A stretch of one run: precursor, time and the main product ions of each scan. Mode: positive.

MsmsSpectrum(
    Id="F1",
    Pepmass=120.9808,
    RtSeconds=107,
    mz=np.array([84.960,97.007,102.970,104.013,120.981]),
    height=np.array([100,14,56,7,33])
)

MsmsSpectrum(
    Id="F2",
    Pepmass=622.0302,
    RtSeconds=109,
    mz=np.array([135.000,197.105,204.975,227.930,245.940,274.933,334.059,358.810,393.969,455.998,488.931,595.690,602.002,622.028]),
    height=np.array([7,10,8,9,7,11,7,9,8,9,7,7,7,100])
)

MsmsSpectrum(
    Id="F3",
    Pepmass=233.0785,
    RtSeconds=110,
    mz=np.array([161.078,187.031,197.109,209.917,233.080]),
    height=np.array([7,6,5,1,100])
)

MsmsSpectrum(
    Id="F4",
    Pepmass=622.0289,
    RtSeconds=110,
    mz=np.array([232.927,237.064,259.951,311.950,351.964,356.922,409.903,490.814,510.148,529.252,554.273,558.032,598.701,622.028]),
    height=np.array([15,8,10,14,14,9,13,11,11,9,14,13,10,100])
)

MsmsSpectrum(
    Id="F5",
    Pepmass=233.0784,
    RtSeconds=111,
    mz=np.array([167.020,176.928,177.038,189.212,191.107,233.077]),
    height=np.array([13,15,12,13,15,100])
)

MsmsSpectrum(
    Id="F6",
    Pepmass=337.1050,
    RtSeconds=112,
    mz=np.array([98.056,185.114,189.054,263.884,279.077,295.281,304.892,320.905,335.171,335.227,337.102]),
    height=np.array([6,7,4,5,7,6,9,6,52,10,100])
)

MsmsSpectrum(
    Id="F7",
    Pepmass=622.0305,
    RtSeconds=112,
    mz=np.array([245.936,269.940,289.949,291.006,354.936,374.827,376.168,393.966,396.946,415.979,464.886,476.014,540.012,622.032]),
    height=np.array([7,7,6,5,7,7,5,6,6,6,7,6,11,100])
)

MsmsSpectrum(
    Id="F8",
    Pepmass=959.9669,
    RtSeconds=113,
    mz=np.array([454.905,504.467,588.879,608.355,654.372,696.732,731.828,758.689,798.911,805.169,823.310,891.375,899.173,959.968]),
    height=np.array([8,14,14,11,14,9,7,10,10,8,12,8,8,100])
)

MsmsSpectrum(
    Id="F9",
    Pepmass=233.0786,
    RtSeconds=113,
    mz=np.array([105.033,123.081,188.032,198.913,215.102,216.085,216.947,219.012,233.080]),
    height=np.array([8,7,8,9,9,5,8,2,100])
)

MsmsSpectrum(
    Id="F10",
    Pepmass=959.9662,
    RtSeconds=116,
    mz=np.array([192.073,315.117,413.859,422.947,435.749,442.493,507.487,698.088,709.153,735.721,761.283,812.827,957.991,959.970]),
    height=np.array([7,8,7,7,8,14,11,10,10,7,12,8,10,100])
)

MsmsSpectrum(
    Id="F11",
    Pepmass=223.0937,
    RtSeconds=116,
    mz=np.array([163.042,182.078,192.043,206.977,209.011,223.095]),
    height=np.array([7,12,21,6,17,100])
)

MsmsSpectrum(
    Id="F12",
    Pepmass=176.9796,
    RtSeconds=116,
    mz=np.array([125.006,144.105,157.999,158.973,176.978]),
    height=np.array([29,81,45,100,78])
)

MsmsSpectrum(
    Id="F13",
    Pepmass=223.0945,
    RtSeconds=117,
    mz=np.array([139.035,159.970,181.102,183.017,207.055,207.099,223.094]),
    height=np.array([16,18,7,16,22,17,100])
)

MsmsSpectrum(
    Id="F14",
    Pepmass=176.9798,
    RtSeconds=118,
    mz=np.array([100.076,109.097,110.975,123.041,125.004,140.959,145.017,153.056,154.059,154.916,158.003,159.074,176.980]),
    height=np.array([8,25,27,40,22,35,30,40,41,8,100,37,85])
)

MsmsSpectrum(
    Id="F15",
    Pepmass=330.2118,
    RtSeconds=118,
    mz=np.array([129.101,149.056,178.112,180.099,216.106,226.103,229.031,269.138,299.902,303.069,306.910,308.083,313.189,328.187]),
    height=np.array([34,31,26,38,33,30,35,36,33,31,32,25,100,27])
)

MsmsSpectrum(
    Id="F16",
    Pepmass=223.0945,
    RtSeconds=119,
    mz=np.array([159.967,195.053,195.119,204.959,204.998,205.028,205.086,205.132,209.097,223.096]),
    height=np.array([11,6,13,11,4,3,14,6,11,100])
)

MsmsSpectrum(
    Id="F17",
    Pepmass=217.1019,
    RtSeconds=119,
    mz=np.array([144.082,150.934,176.935,180.949,183.106,187.097,188.975,197.133,198.085,198.914,198.966,201.110,217.106]),
    height=np.array([11,8,16,16,12,12,17,8,23,9,11,8,100])
)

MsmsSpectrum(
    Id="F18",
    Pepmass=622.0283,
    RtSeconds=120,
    mz=np.array([139.040,244.926,290.005,330.907,330.937,377.063,410.371,410.828,472.943,477.989,480.170,529.259,554.033,622.030]),
    height=np.array([12,15,11,12,11,10,17,13,11,14,13,12,11,100])
)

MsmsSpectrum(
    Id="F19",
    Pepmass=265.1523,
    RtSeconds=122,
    mz=np.array([86.117,120.081,153.090,186.099,186.906,189.092,191.097,218.939,223.097,229.940,236.134,239.099,244.074,249.211]),
    height=np.array([100,84,81,71,64,98,72,50,83,79,77,54,98,51])
)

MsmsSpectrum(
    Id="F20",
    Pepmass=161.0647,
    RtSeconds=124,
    mz=np.array([84.960,89.937,114.963,117.042,120.982,125.958,125.985,131.976,135.053,141.959,143.993,144.009,158.007,161.065]),
    height=np.array([20,12,14,21,21,9,11,13,16,24,25,9,9,100])
)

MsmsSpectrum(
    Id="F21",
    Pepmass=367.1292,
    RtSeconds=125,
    mz=np.array([110.070,136.076,151.144,173.089,202.948,207.054,251.076,277.095,319.103,320.914,321.125,322.147,346.066,365.137]),
    height=np.array([11,7,12,7,9,13,7,10,8,7,100,8,7,32])
)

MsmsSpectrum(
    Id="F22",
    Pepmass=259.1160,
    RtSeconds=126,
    mz=np.array([173.074,201.113,215.024,217.124,219.113,227.066,235.049,239.077,241.036,251.092,257.138,259.116]),
    height=np.array([7,8,6,9,11,13,6,8,7,10,7,100])
)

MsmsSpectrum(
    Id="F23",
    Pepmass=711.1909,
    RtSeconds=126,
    mz=np.array([136.052,139.040,161.094,175.033,288.125,289.068,375.910,409.100,423.129,500.812,504.143,580.144,592.158,711.186]),
    height=np.array([47,77,32,41,35,83,36,60,100,42,38,33,34,47])
)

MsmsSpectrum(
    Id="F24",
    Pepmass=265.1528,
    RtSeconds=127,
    mz=np.array([85.066,87.043,149.061,163.096,166.090,195.018,206.083,207.064,240.053,241.096,247.047,247.145,249.149,265.151]),
    height=np.array([20,16,18,15,57,13,27,12,17,12,12,12,13,100])
)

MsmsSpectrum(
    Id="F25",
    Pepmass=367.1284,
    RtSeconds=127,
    mz=np.array([160.026,189.044,205.051,207.053,225.061,233.072,251.079,277.094,289.103,307.025,321.124,322.135,365.135,367.125]),
    height=np.array([9,21,8,9,17,15,19,38,9,6,100,7,12,11])
)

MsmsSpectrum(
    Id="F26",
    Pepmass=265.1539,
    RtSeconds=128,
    mz=np.array([93.068,104.052,151.101,158.988,166.086,172.099,188.974,193.084,205.098,212.930,219.038,237.045,249.148,265.152]),
    height=np.array([15,17,20,19,74,15,16,17,22,16,17,25,23,100])
)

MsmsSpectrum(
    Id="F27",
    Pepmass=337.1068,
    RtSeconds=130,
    mz=np.array([156.104,159.029,207.053,216.938,219.151,230.163,255.038,262.972,264.156,277.185,292.983,335.212,335.253,337.106]),
    height=np.array([11,9,8,12,16,9,10,14,10,9,10,12,10,100])
)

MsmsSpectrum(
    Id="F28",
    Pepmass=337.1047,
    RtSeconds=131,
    mz=np.array([87.041,170.081,214.136,220.087,233.161,281.137,294.047,296.899,306.908,308.910,315.062,328.673,335.161,337.105]),
    height=np.array([10,8,7,12,7,11,8,12,11,10,8,8,11,100])
)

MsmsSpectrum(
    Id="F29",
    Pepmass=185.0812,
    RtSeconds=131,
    mz=np.array([90.940,115.971,125.056,125.096,125.991,127.083,144.006,148.082,153.055,161.966,162.009,166.991,169.044,185.084]),
    height=np.array([15,24,20,20,14,24,18,17,18,17,32,26,17,100])
)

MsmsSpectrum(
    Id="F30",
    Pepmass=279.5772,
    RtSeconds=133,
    mz=np.array([167.015,167.071,180.025,185.084,193.047,207.017,232.042,251.086,259.069,268.073,269.075,277.048,277.078,278.034]),
    height=np.array([27,53,31,69,30,47,29,49,79,100,26,26,77,30])
)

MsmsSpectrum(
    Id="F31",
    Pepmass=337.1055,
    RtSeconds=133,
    mz=np.array([175.125,184.970,209.069,225.009,227.002,245.086,268.069,284.074,292.996,307.895,331.019,335.177,335.213,337.104]),
    height=np.array([9,20,12,12,13,17,16,16,12,10,11,10,14,100])
)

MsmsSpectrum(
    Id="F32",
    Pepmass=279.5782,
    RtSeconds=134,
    mz=np.array([130.066,167.076,185.080,195.066,202.048,219.027,223.052,226.031,237.063,248.939,253.003,259.062,268.069,277.076]),
    height=np.array([19,18,81,30,23,21,38,26,18,25,24,55,39,100])
)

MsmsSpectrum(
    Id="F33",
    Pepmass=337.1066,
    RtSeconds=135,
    mz=np.array([129.104,171.078,189.077,215.020,223.055,225.095,226.081,234.998,240.131,290.891,297.246,309.920,319.232,337.102]),
    height=np.array([10,11,9,10,11,10,11,9,16,9,9,9,10,100])
)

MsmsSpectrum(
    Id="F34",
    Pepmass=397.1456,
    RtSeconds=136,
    mz=np.array([82.079,203.119,205.100,227.106,239.085,246.977,251.067,268.068,318.117,325.938,339.123,346.986,395.229,397.143]),
    height=np.array([30,26,26,23,24,24,28,24,25,24,29,26,22,100])
)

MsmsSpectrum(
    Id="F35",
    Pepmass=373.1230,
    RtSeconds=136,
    mz=np.array([145.048,145.086,170.997,183.059,202.047,217.116,268.076,291.084,349.002,355.157,357.212,357.310,358.220,368.767]),
    height=np.array([31,59,34,31,34,31,39,31,38,34,100,30,34,37])
)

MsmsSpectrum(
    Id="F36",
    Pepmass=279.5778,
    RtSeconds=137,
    mz=np.array([97.967,98.978,116.022,116.985,154.067,184.075,185.082,259.067,259.152,261.101,263.099,268.071,277.076,278.068]),
    height=np.array([17,17,18,16,21,19,100,49,20,17,16,82,64,20])
)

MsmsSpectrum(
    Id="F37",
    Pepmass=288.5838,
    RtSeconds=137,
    mz=np.array([118.087,130.083,157.099,158.108,161.037,169.048,177.008,185.086,252.955,259.066,268.074,269.079,271.188,277.074]),
    height=np.array([31,32,25,29,24,23,31,31,25,100,33,40,23,43])
)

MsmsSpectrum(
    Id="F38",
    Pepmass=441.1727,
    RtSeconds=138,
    mz=np.array([136.073,140.053,157.047,236.868,309.225,311.111,311.142,363.199,364.202,404.061,433.108,439.143,439.248,441.171]),
    height=np.array([6,8,7,6,6,5,7,28,5,7,5,6,5,100])
)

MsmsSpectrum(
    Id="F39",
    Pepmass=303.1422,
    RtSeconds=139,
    mz=np.array([143.118,159.088,173.034,188.072,197.055,204.144,205.101,258.055,266.053,273.105,287.140,292.095,301.208,303.142]),
    height=np.array([10,33,20,23,10,11,10,12,13,13,15,10,12,100])
)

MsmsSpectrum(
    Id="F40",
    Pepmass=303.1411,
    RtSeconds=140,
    mz=np.array([115.085,157.135,165.100,171.113,179.056,188.068,203.143,205.098,209.025,217.100,243.167,285.281,287.137,303.141]),
    height=np.array([8,7,9,29,9,12,7,11,9,7,7,8,10,100])
)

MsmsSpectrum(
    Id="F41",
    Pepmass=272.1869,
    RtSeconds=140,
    mz=np.array([127.036,141.088,160.110,179.019,195.063,198.934,207.058,216.940,232.112,234.964,236.945,252.960,253.964,272.190]),
    height=np.array([38,24,37,48,27,33,46,63,37,80,34,61,35,100])
)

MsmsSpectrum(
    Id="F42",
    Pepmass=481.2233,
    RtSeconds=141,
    mz=np.array([156.072,282.190,331.181,345.352,350.875,378.239,383.952,398.306,417.741,427.012,465.229,472.873,478.285,481.226]),
    height=np.array([3,3,3,4,4,4,3,3,4,5,3,4,5,100])
)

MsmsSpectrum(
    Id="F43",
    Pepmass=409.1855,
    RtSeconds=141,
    mz=np.array([116.074,133.084,221.940,249.075,250.984,309.139,312.180,321.155,331.919,343.174,349.119,380.697,407.195,409.187]),
    height=np.array([12,9,12,9,10,16,9,10,10,9,9,9,19,100])
)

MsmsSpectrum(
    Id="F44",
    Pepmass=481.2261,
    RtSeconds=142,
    mz=np.array([128.105,213.122,224.093,251.130,282.139,285.175,342.889,399.673,408.089,422.471,477.220,478.226,478.521,481.228]),
    height=np.array([10,9,7,8,8,7,8,9,7,10,8,8,12,100])
)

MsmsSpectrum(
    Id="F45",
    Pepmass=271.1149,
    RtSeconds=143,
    mz=np.array([141.050,147.053,169.066,171.149,177.057,185.060,188.073,216.945,224.079,234.951,252.959,255.094,269.136,271.112]),
    height=np.array([15,20,17,12,11,11,15,21,15,32,13,16,29,100])
)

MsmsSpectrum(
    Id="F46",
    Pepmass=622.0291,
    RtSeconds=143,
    mz=np.array([267.955,274.932,289.941,328.219,336.955,338.196,394.961,417.488,421.094,472.769,477.992,514.549,619.339,622.032]),
    height=np.array([7,9,9,8,8,7,8,9,7,10,8,9,7,100])
)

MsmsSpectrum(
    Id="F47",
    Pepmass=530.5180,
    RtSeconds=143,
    mz=np.array([291.087,310.151,385.158,389.123,393.090,393.441,397.105,410.113,431.671,437.229,443.048,473.159,527.256,528.258]),
    height=np.array([20,27,19,19,27,23,20,20,22,33,24,25,100,40])
)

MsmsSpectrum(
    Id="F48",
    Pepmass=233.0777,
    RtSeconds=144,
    mz=np.array([116.983,147.066,162.108,173.129,177.006,189.133,215.020,215.122,217.207,225.066,226.000,227.973,233.079]),
    height=np.array([9,9,8,10,10,11,7,11,2,5,16,9,100])
)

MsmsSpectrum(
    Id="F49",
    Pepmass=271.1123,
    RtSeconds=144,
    mz=np.array([125.096,140.140,159.049,174.995,189.047,211.098,225.063,233.069,234.951,241.928,253.955,257.966,259.116,271.114]),
    height=np.array([9,8,8,12,12,15,12,7,11,12,8,7,7,100])
)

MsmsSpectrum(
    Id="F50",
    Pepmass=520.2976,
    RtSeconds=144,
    mz=np.array([131.068,259.121,279.124,303.140,417.097,448.217,471.241,491.716,498.592,503.425,507.523,508.150,510.018,518.623]),
    height=np.array([43,57,43,100,47,44,99,49,41,42,44,47,65,51])
)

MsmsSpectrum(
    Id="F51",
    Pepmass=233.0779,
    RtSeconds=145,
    mz=np.array([95.085,145.018,147.116,151.069,195.913,216.943,216.959,218.940,222.088,233.078]),
    height=np.array([8,4,16,16,10,8,12,10,4,100])
)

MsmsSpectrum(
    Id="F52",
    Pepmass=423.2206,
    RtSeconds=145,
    mz=np.array([132.103,221.865,227.176,252.868,275.100,293.115,313.120,317.119,320.887,335.222,378.857,404.237,405.107,420.674]),
    height=np.array([67,16,53,20,42,50,100,57,79,79,52,65,59,72])
)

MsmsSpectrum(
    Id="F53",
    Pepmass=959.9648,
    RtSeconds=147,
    mz=np.array([267.073,393.008,410.147,451.990,468.072,501.301,577.179,612.457,682.993,731.897,896.942,921.808,957.998,959.971]),
    height=np.array([11,9,9,10,12,15,10,14,11,12,10,11,12,100])
)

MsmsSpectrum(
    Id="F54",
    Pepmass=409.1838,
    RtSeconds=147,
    mz=np.array([102.058,124.034,136.079,191.086,223.027,251.099,278.930,279.132,316.850,349.182,368.878,377.893,407.187,409.186]),
    height=np.array([11,13,11,8,7,8,13,7,9,8,9,7,62,100])
)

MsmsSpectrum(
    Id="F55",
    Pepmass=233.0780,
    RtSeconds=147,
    mz=np.array([103.052,161.106,188.951,205.022,214.112,223.046,233.078]),
    height=np.array([6,6,5,9,11,6,100])
)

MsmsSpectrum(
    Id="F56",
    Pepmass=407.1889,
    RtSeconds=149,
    mz=np.array([124.043,130.049,147.074,232.101,253.878,264.066,276.966,309.073,312.859,325.177,339.102,349.184,405.120,407.189]),
    height=np.array([4,5,5,5,4,4,4,5,6,4,4,11,10,100])
)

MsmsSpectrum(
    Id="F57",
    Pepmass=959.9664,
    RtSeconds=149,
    mz=np.array([312.135,331.071,467.264,498.498,553.910,559.052,569.267,589.180,618.247,810.336,919.639,957.969,958.007,959.961]),
    height=np.array([10,8,10,9,9,10,12,9,12,9,9,8,8,100])
)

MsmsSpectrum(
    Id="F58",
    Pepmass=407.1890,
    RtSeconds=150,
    mz=np.array([132.103,137.075,210.057,276.112,289.082,319.077,343.164,349.191,368.177,369.133,391.982,399.117,405.120,407.191]),
    height=np.array([9,8,9,11,11,10,8,14,9,9,8,9,41,100])
)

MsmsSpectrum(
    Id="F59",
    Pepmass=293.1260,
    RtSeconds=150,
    mz=np.array([99.116,110.069,127.037,145.033,189.041,216.863,234.097,239.181,240.097,240.898,244.122,277.093,277.115,293.123]),
    height=np.array([8,8,6,7,10,6,7,5,6,7,7,6,7,100])
)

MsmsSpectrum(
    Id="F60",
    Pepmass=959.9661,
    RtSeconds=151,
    mz=np.array([291.085,444.028,456.160,480.084,544.769,580.074,595.740,627.781,714.064,821.194,825.980,906.124,941.996,959.964]),
    height=np.array([14,12,14,15,12,13,13,13,15,16,12,12,20,100])
)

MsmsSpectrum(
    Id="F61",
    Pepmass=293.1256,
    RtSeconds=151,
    mz=np.array([139.048,161.067,173.105,182.063,206.138,212.926,224.004,234.992,239.024,241.042,250.936,280.002,291.125,293.125]),
    height=np.array([17,13,10,18,15,9,11,7,9,13,7,8,10,100])
)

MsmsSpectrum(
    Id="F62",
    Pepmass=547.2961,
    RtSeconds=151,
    mz=np.array([133.087,153.052,197.066,239.148,259.117,303.145,345.158,347.169,348.165,391.195,503.569,515.271,516.139,521.936]),
    height=np.array([78,100,26,30,51,74,21,69,21,59,21,25,22,22])
)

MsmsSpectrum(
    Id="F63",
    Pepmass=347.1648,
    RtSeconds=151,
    mz=np.array([173.062,176.090,187.142,255.056,257.122,271.850,299.079,299.117,308.079,329.097,329.951,344.869,345.170,347.168]),
    height=np.array([10,11,11,16,12,10,11,9,12,14,10,11,12,100])
)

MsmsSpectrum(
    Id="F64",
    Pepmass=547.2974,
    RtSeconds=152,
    mz=np.array([125.099,153.056,221.132,242.108,259.116,275.087,337.102,338.825,347.171,367.111,391.199,469.998,490.884,499.145]),
    height=np.array([21,55,21,25,43,21,22,22,100,27,21,18,18,55])
)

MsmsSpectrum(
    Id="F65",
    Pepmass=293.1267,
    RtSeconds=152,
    mz=np.array([85.030,97.028,109.036,109.091,115.037,167.062,233.094,235.070,235.140,259.132,271.111,277.080,286.988,293.126]),
    height=np.array([13,11,17,12,13,14,10,11,11,12,11,12,10,100])
)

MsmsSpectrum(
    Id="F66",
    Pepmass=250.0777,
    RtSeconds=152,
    mz=np.array([97.030,107.049,115.042,128.024,129.951,184.056,193.061,202.069,215.130,219.014,221.046,242.079,247.092,250.078]),
    height=np.array([16,15,10,6,5,15,17,8,6,6,6,8,7,100])
)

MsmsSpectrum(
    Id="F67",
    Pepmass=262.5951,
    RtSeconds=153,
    mz=np.array([107.052,145.013,167.106,175.027,185.032,185.098,187.071,203.071,203.113,209.148,215.037,227.136,252.076]),
    height=np.array([66,68,68,45,35,45,63,78,46,55,39,100,78])
)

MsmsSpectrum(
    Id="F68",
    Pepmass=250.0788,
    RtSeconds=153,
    mz=np.array([107.050,115.040,163.062,170.995,176.035,184.057,191.104,193.065,201.003,202.071,219.017,237.029,239.059,250.079]),
    height=np.array([10,10,4,4,5,9,3,15,6,4,9,13,5,100])
)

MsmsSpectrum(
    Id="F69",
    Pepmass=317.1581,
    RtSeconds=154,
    mz=np.array([109.038,133.061,157.134,167.106,186.132,215.098,224.055,225.079,249.115,250.081,252.133,301.247,315.137,317.159]),
    height=np.array([6,6,11,7,6,7,7,7,8,10,6,7,19,100])
)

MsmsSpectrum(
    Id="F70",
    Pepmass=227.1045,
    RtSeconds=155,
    mz=np.array([99.088,127.076,149.059,161.064,166.098,175.050,205.089,206.035,209.150,209.255,212.762,215.094,224.080,227.105]),
    height=np.array([12,7,5,10,7,10,30,8,7,3,3,11,10,100])
)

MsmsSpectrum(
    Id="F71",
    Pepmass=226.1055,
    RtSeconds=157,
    mz=np.array([113.022,123.113,127.077,154.052,165.090,167.073,171.049,181.013,203.996,205.092,207.140,208.985,215.026,226.104]),
    height=np.array([7,6,9,9,8,6,6,8,5,11,9,7,6,100])
)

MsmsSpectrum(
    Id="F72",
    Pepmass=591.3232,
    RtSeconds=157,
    mz=np.array([177.110,195.123,231.026,239.147,241.110,259.119,281.831,347.169,348.170,363.167,391.194,435.224,491.008,587.602]),
    height=np.array([13,15,12,17,19,18,12,56,18,11,100,51,13,12])
)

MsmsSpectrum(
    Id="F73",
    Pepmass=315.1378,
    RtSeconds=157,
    mz=np.array([89.060,129.049,138.043,149.061,185.131,195.018,207.051,231.996,283.089,293.125,299.125,305.090,313.058,315.138]),
    height=np.array([16,14,14,29,21,17,24,15,16,25,28,16,15,100])
)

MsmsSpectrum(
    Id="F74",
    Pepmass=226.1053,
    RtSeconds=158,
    mz=np.array([107.085,113.021,135.119,141.090,144.044,149.061,157.050,207.055,207.105,207.142,208.140,209.079,209.151,226.108]),
    height=np.array([38,26,34,30,41,28,28,26,20,27,33,30,70,100])
)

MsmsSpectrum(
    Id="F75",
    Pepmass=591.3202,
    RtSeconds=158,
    mz=np.array([153.055,195.123,197.081,198.083,239.144,241.109,259.122,283.170,303.141,347.168,391.196,392.191,462.078,533.827]),
    height=np.array([76,40,46,36,33,100,41,40,79,74,72,47,30,34])
)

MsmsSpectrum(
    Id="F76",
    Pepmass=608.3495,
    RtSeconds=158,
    mz=np.array([161.056,239.146,244.112,259.112,329.155,367.895,391.197,405.455,438.255,449.693,457.015,515.247,559.290,559.320]),
    height=np.array([26,35,30,32,27,31,100,37,31,25,27,26,69,38])
)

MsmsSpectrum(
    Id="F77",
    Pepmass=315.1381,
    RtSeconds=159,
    mz=np.array([131.069,149.064,149.082,157.063,157.134,173.086,226.015,251.080,259.903,288.884,291.102,305.082,313.161,315.136]),
    height=np.array([8,11,9,10,11,11,9,18,10,12,9,9,9,100])
)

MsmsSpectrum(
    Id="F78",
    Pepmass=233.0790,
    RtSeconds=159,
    mz=np.array([122.060,128.976,161.013,163.067,183.908,189.103,202.971,222.063,233.079]),
    height=np.array([4,1,5,7,5,9,8,7,100])
)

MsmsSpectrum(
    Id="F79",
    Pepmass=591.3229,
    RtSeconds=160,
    mz=np.array([133.087,142.059,161.081,241.104,251.089,252.166,259.082,259.118,303.141,347.167,349.184,391.201,478.170,495.280]),
    height=np.array([47,38,40,69,44,39,39,75,63,78,37,55,43,100])
)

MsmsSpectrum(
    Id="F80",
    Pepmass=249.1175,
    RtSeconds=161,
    mz=np.array([131.087,133.094,155.007,189.042,189.092,205.089,211.985,217.034,227.105,227.953,231.077,233.112,234.092,249.117]),
    height=np.array([5,4,4,3,5,4,5,4,15,4,4,6,6,100])
)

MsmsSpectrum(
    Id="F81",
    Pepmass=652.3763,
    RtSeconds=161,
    mz=np.array([109.032,133.091,215.091,241.111,259.118,283.176,303.141,347.168,391.199,392.194,435.214,479.250,603.318,652.377]),
    height=np.array([31,20,15,21,14,13,47,38,31,24,43,21,43,100])
)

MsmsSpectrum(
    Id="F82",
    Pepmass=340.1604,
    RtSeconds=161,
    mz=np.array([130.066,171.004,181.058,183.143,209.937,212.120,229.153,249.081,269.004,305.163,306.962,329.107,338.149,340.159]),
    height=np.array([18,16,22,17,16,16,44,23,16,17,18,63,21,100])
)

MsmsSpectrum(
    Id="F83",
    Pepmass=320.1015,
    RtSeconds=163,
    mz=np.array([101.060,158.996,159.089,167.072,170.999,177.008,245.022,249.113,250.118,269.021,271.049,283.060,290.083,320.101]),
    height=np.array([9,14,10,45,16,8,9,24,19,8,9,7,8,100])
)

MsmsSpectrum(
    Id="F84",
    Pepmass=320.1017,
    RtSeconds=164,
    mz=np.array([109.029,123.113,159.088,167.071,179.092,188.070,205.100,221.089,245.077,267.050,271.049,271.091,318.179,320.104]),
    height=np.array([14,12,23,21,13,12,13,15,16,13,13,16,38,100])
)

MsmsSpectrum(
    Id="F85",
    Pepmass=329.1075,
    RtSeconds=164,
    mz=np.array([98.973,121.042,131.086,165.085,167.069,181.054,249.113,253.041,266.079,269.133,294.912,297.103,320.102,320.198]),
    height=np.array([68,54,47,54,72,51,100,51,68,62,54,62,63,47])
)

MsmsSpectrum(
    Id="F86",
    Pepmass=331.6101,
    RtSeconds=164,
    mz=np.array([98.975,98.991,107.049,177.015,181.053,201.004,223.057,231.079,249.107,253.081,312.926,320.114,321.097,329.103]),
    height=np.array([49,38,57,33,33,31,32,41,97,53,33,89,39,100])
)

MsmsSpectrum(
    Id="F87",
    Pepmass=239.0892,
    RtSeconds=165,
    mz=np.array([163.102,164.932,175.066,179.035,186.057,201.007,203.122,207.102,223.116,223.138,226.994,228.052,234.064,239.090]),
    height=np.array([4,9,3,6,6,4,4,6,4,4,6,5,2,100])
)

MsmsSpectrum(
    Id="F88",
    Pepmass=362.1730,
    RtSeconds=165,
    mz=np.array([167.071,181.051,184.095,201.128,229.113,244.130,253.088,275.086,278.851,279.089,303.143,320.065,360.164,362.172]),
    height=np.array([6,20,7,8,9,6,9,6,8,5,6,6,5,100])
)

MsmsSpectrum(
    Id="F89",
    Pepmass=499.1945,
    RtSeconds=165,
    mz=np.array([151.038,152.046,178.054,187.105,285.103,288.026,359.665,374.103,409.442,410.653,418.214,446.860,449.191,499.198]),
    height=np.array([27,15,17,19,14,15,19,12,14,21,17,13,21,100])
)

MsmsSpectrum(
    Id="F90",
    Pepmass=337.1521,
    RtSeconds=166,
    mz=np.array([95.084,120.081,125.035,147.050,189.044,194.118,202.102,218.978,219.045,223.113,245.039,263.978,305.155,337.151]),
    height=np.array([9,7,9,11,9,8,8,9,8,9,8,8,9,100])
)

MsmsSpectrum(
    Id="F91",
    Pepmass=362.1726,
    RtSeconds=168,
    mz=np.array([159.031,181.049,183.077,185.169,234.950,236.080,241.066,266.950,285.875,298.884,300.118,324.168,343.142,362.173]),
    height=np.array([7,10,14,8,7,10,10,7,9,12,10,8,9,100])
)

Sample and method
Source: Homo sapiens
Mass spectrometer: maXis
Material: facial skin swab
Clinical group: healthy
Method: C18 reverse phase, ESI positive, maXis
Extract: ethanol-water 1:1
Data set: Shiseido skin samples
Keywords: skin, beauty products
MassIVE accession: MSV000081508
